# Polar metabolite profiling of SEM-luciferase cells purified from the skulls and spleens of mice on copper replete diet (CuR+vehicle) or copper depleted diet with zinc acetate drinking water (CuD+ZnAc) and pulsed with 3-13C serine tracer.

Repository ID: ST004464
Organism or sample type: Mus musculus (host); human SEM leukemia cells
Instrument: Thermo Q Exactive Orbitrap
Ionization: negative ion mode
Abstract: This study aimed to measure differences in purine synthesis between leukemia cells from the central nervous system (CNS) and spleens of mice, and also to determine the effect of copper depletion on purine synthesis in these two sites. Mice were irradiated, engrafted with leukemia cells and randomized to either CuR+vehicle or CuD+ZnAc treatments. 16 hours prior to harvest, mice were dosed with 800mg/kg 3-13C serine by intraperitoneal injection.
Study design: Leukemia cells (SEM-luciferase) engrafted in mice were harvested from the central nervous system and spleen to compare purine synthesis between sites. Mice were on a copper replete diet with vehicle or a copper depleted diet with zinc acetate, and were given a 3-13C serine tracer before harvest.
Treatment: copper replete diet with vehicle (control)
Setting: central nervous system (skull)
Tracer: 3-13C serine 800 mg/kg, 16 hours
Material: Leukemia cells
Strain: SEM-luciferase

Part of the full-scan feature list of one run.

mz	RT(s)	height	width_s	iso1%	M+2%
212.018	390	4.5e5	37	-	-
505.066	390	4.3e5	23	-	-
334.999	390	2.9e5	13	-	-
128.010	390	2.7e5	17	-	-
297.884	391	1.6e6	54	-	-
257.031	391	9.9e5	18	-	-
331.049	391	8.0e5	21	-	-
125.900	391	5.9e5	6	-	-
327.181	391	5.1e5	41	-	-
136.994	391	3.2e5	23	-	-
222.982	391	2.9e5	24	-	-
375.058	391	2.1e5	16	-	-
297.154	392	2.3e6	67	-	-
312.173	392	1.5e6	67	-	-
242.177	392	1.3e6	64	-	-
131.035	392	9.0e5	25	-	-
284.268	392	5.9e5	47	-	-
227.202	392	5.2e5	63	-	-
300.018	392	3.9e5	25	-	-
451.092	392	3.2e5	17	-	-
143.072	392	2.9e5	25	-	-
459.060	392	2.9e5	13	-	-
192.040	392	2.5e5	24	-	-
233.067	392	2.5e5	17	-	-
295.886	394	2.2e6	55	-	-
291.009	394	7.4e5	18	-	-
244.008	394	5.0e5	16	-	-
289.038	394	2.1e5	14	-	-
162.041	395	7.4e5	54	-	-
405.049	395	4.3e5	20	-	-
425.059	395	4.3e5	18	-	-
163.077	395	3.8e5	59	-	-
196.029	395	3.7e5	31	-	-
251.998	395	2.8e5	11	-	-
112.004	395	2.3e5	10	-	-
139.994	395	2.1e5	13	-	-
382.064	396	1.1e6	30	-	-
361.079	396	8.4e5	26	-	-
80.012	396	4.5e5	32	-	-
167.014	396	2.5e5	13	-	-
132.067	396	2.3e5	7	-	-
383.116	397	4.2e6	18	23	-
151.997	397	1.4e6	23	-	-
331.068	397	7.1e5	30	-	-
152.981	397	6.4e5	36	-	-
325.999	397	5.9e5	15	-	-
194.992	397	4.1e5	28	-	-
391.090	397	3.6e5	34	-	-
126.905	397	2.5e5	10	-	-
191.040	398	1.3e6	67	-	-
256.237	398	9.3e5	60	-	-
247.995	398	3.9e5	20	-	-
136.994	398	3.8e5	14	-	-
130.999	398	2.4e5	9	-	-
302.053	398	2.2e5	16	-	-
467.087	398	1.8e5	10	-	-
111.020	399	3.3e6	15	8	-
405.086	399	1.0e6	15	-	-
820.576	399	5.6e5	33	-	-
245.115	399	3.2e5	16	-	-
99.009	400	3.4e6	21	-	-
253.094	400	1.1e6	18	-	-
100.986	400	9.4e5	52	-	-
173.094	400	8.5e5	17	-	-
243.063	400	5.6e5	22	-	-
386.036	400	4.3e5	26	-	-
404.089	400	3.7e5	9	-	-
171.140	400	3.0e5	29	-	-
360.053	400	2.7e5	8	-	-
241.218	400	2.3e5	7	-	-
455.082	402	6.2e5	18	-	-
390.050	402	5.0e5	44	-	-
229.997	402	2.8e5	20	-	-
578.932	402	2.7e5	13	-	-
175.062	402	2.2e5	9	-	-
102.056	403	3.6e6	6	-	-
377.060	403	6.0e5	11	-	-
379.070	403	5.8e5	16	-	-
408.061	403	4.0e5	29	-	-
584.978	403	2.7e5	18	-	-
359.050	404	2.0e6	13	-	-
381.032	404	4.5e5	49	-	-
380.047	404	4.4e5	8	-	-
358.065	404	3.7e5	20	-	-
389.074	404	3.1e5	20	-	-
217.017	404	2.6e5	10	-	-
189.004	405	1.4e6	21	-	-
201.052	405	9.8e5	20	-	-
395.065	405	9.4e5	11	-	-
141.020	405	8.6e5	10	-	-
562.996	405	6.5e5	16	-	-
267.073	405	3.3e5	18	-	-
173.082	406	8.8e5	21	-	-
164.039	406	7.1e5	16	-	-
362.055	407	7.2e5	34	-	-
160.062	407	4.9e5	20	-	-
403.557	408	4.3e6	18	40	-
381.050	408	2.8e6	28	-	-
808.125	408	1.8e6	20	-	-
254.698	408	1.7e6	18	-	-
